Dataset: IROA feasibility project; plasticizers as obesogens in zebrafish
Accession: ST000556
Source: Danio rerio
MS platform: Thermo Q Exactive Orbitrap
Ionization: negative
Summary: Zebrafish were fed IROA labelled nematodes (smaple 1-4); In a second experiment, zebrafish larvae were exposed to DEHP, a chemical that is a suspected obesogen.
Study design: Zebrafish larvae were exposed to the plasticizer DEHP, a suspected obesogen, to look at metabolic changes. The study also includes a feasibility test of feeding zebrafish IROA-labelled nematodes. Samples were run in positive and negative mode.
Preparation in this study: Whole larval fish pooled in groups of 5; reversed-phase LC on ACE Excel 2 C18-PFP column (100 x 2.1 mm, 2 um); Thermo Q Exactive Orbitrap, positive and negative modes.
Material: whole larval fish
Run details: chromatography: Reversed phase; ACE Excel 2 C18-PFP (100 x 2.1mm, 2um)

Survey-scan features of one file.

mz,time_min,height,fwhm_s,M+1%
333.007,0.81,2.5e4,2,-
89.024,0.82,5.2e4,5,-
159.030,0.82,4.6e4,4,-
141.019,0.82,4.5e4,3,-
228.996,0.82,3.5e4,2,-
152.978,0.82,3.5e4,16,-
291.034,0.82,3.1e4,2,-
150.941,0.82,3.1e4,2,-
367.105,0.82,3.0e4,1,-
194.931,0.82,2.8e4,2,-
269.051,0.82,2.3e4,1,-
118.992,0.82,2.2e4,4,-
565.049,0.82,7.4e4,4,31
191.020,0.82,6.4e4,3,-
247.043,0.82,4.2e4,2,-
177.040,0.82,3.5e4,4,-
184.074,0.82,2.9e4,2,-
445.052,0.82,6.5e4,2,14
243.012,0.82,3.8e4,2,-
710.234,0.82,3.4e4,2,-
666.242,0.82,2.4e4,1,-
189.088,0.83,8.2e4,3,-
173.007,0.83,2.2e4,2,-
89.074,0.83,1.1e5,1,-
88.899,0.83,1.0e5,2,-
131.010,0.83,2.8e4,2,-
587.123,0.83,3.2e4,1,-
786.249,0.83,3.1e4,2,-
260.089,0.83,2.6e4,3,-
331.060,0.83,2.5e4,2,-
238.093,0.83,2.4e4,2,-
89.077,0.84,4.3e4,1,-
244.013,0.84,3.3e4,2,-
489.146,0.84,2.9e4,2,-
103.014,0.84,6.0e4,91,-
87.003,0.84,4.1e4,2,-
552.178,0.84,3.1e4,3,-
609.187,0.84,2.6e4,1,-
215.022,0.84,2.4e4,2,-
296.098,0.85,1.5e5,3,-
402.994,0.85,5.1e4,4,-
175.025,0.85,4.9e4,6,-
591.138,0.85,4.2e4,3,-
683.221,0.85,3.1e4,2,-
114.056,0.85,2.5e4,2,-
383.120,0.85,4.9e4,4,-
221.067,0.85,4.5e4,4,-
112.004,0.85,2.8e4,4,-
547.153,0.85,8.2e4,3,26
211.028,0.85,5.4e4,3,-
621.154,0.85,2.7e4,2,-
705.137,0.86,5.5e4,4,36
639.164,0.86,4.8e4,4,-
142.996,0.86,4.3e4,2,-
386.093,0.86,3.7e4,2,-
443.140,0.86,3.1e4,2,-
429.125,0.86,2.8e4,3,-
679.124,0.86,2.7e4,3,-
601.138,0.86,6.2e4,4,-
88.901,0.86,5.6e4,2,-
471.135,0.86,3.5e4,3,-
425.128,0.86,3.4e4,3,-
633.123,0.86,3.1e4,3,-
455.101,0.86,2.9e4,2,-
677.106,0.86,2.2e4,2,-
661.142,0.86,6.5e4,3,25
579.176,0.86,5.4e4,2,16
342.112,0.86,3.7e4,3,-
204.966,0.86,3.0e4,2,-
240.928,0.87,3.6e4,6,-
377.086,0.87,3.5e4,3,-
323.074,0.87,2.7e4,3,-
186.986,0.87,2.2e4,2,-
604.172,0.87,2.5e4,2,-
146.009,0.87,2.1e4,2,-
145.061,0.87,7.2e4,3,-
554.615,0.87,4.5e4,2,50
243.054,0.87,3.7e4,2,-
233.077,0.88,8.6e4,4,-
591.142,0.88,3.1e4,1,-
628.054,0.88,2.6e4,3,-
133.992,0.88,1.5e5,3,-
89.011,0.88,9.5e4,2,-
533.106,0.88,2.1e4,2,-
472.178,0.88,6.5e4,2,11
343.995,0.88,3.6e4,2,19
204.023,0.88,2.3e4,2,-
201.069,0.89,5.3e4,3,-
230.067,0.89,3.0e4,2,-
702.215,0.89,3.0e4,1,-
91.059,0.89,1.4e5,3,-
166.038,0.89,7.6e4,2,-
131.059,0.89,4.5e4,2,-
159.078,0.89,3.5e4,3,-
637.246,0.89,2.9e4,1,-
237.995,0.89,2.1e4,1,-
261.131,0.90,1.6e5,2,13
103.003,0.90,1.5e5,4,-
345.084,0.90,6.3e4,2,-
267.072,0.90,3.9e4,3,-
348.000,0.90,3.8e4,3,-
310.053,0.90,3.7e4,2,-
261.073,0.90,3.4e4,3,-
156.028,0.90,3.0e4,2,-
190.017,0.90,2.7e4,3,-
168.036,0.90,2.6e4,2,-
245.058,0.90,2.4e4,2,-
271.105,0.90,2.2e4,1,-
220.057,0.90,6.4e4,2,-
286.131,0.90,4.3e4,2,-
174.052,0.90,4.2e4,2,-
229.986,0.90,3.4e4,3,-
351.102,0.90,3.0e4,2,-
333.007,0.90,2.9e4,3,-
73.029,0.90,2.7e4,3,-
228.039,0.90,2.6e4,2,-
352.089,0.90,2.3e4,2,-
243.012,0.90,2.1e4,2,-
152.044,0.90,8.3e4,3,-
205.035,0.90,6.1e4,5,-
319.011,0.90,3.9e4,2,-
264.151,0.90,2.2e4,2,-
181.018,0.91,1.2e5,3,-
188.021,0.91,8.3e4,3,-
112.051,0.91,7.1e4,3,-
117.019,0.91,4.9e4,3,-
260.089,0.91,3.5e4,3,-
148.954,0.91,2.8e4,10,-
389.072,0.91,2.5e4,3,-
203.067,0.91,9.7e4,2,-
249.026,0.91,2.8e4,2,-
304.009,0.91,6.4e4,3,-
266.037,0.91,3.6e4,4,-
134.990,0.91,3.2e4,7,-
221.941,0.91,2.4e4,6,-
157.037,0.92,8.0e4,3,-
328.007,0.92,3.4e4,4,-
194.056,0.92,3.5e4,5,-
132.030,0.92,1.4e5,4,-
182.057,0.92,4.6e4,6,-
711.222,0.94,5.4e4,5,31
164.957,0.94,3.4e4,8,-
114.984,0.94,2.6e4,7,-
208.947,0.94,2.2e4,10,-
131.998,0.94,2.3e4,4,-
232.974,0.94,1.4e5,9,-
204.980,0.94,8.9e4,7,-
231.978,0.94,4.1e4,6,-
424.920,0.94,3.4e4,10,-
756.211,0.94,2.3e4,4,-
173.009,0.95,1.2e5,3,-
292.031,0.95,2.4e4,2,-
178.977,0.95,2.3e4,7,-
193.035,0.95,7.0e4,3,-
206.103,0.95,4.5e4,2,-
111.009,0.95,3.7e4,2,-
305.012,0.95,3.5e4,2,-
208.986,0.95,2.9e4,3,-
210.972,0.95,2.6e4,4,-
99.008,0.95,5.8e4,3,-
219.014,0.95,5.2e4,3,-
142.998,0.95,4.5e4,3,-
129.019,0.96,6.3e4,3,-
100.988,0.96,6.1e4,15,-
278.980,0.96,4.3e4,10,-
340.089,0.96,2.4e4,2,-
328.907,0.96,2.2e4,2,-
98.948,0.96,6.8e4,3,-
188.913,0.96,5.7e4,10,-
100.946,0.96,4.0e4,2,-
250.093,0.96,2.9e4,2,-
217.082,0.96,2.9e4,3,-
755.206,0.96,5.9e4,7,-
284.918,0.96,2.9e4,7,-
89.075,0.97,1.0e5,2,-
240.928,0.97,6.8e4,9,-
196.921,0.97,4.6e4,10,-
240.910,0.97,4.2e4,10,-
315.066,0.97,1.6e5,3,17
88.901,0.97,6.8e4,2,-
178.949,0.97,2.8e4,10,-
665.216,0.98,5.7e4,4,33
179.997,0.98,4.8e4,3,-
158.979,0.98,4.2e4,9,-
146.946,0.98,3.7e4,12,-
175.959,0.98,3.5e4,10,-
211.981,0.98,2.3e4,2,-
119.035,0.98,3.0e4,3,-
203.983,0.98,2.7e4,7,-
166.924,0.98,2.5e4,5,-
164.927,0.99,7.1e4,9,-
370.099,0.99,9.5e4,3,15
208.917,0.99,2.5e4,6,-
135.971,0.99,1.1e5,2,-
298.916,0.99,2.6e4,4,-
102.956,1.00,5.3e4,9,-
180.973,1.00,6.2e4,18,-
248.960,1.00,2.2e4,3,-
291.022,1.01,2.8e4,2,-
224.963,1.01,2.6e4,2,-
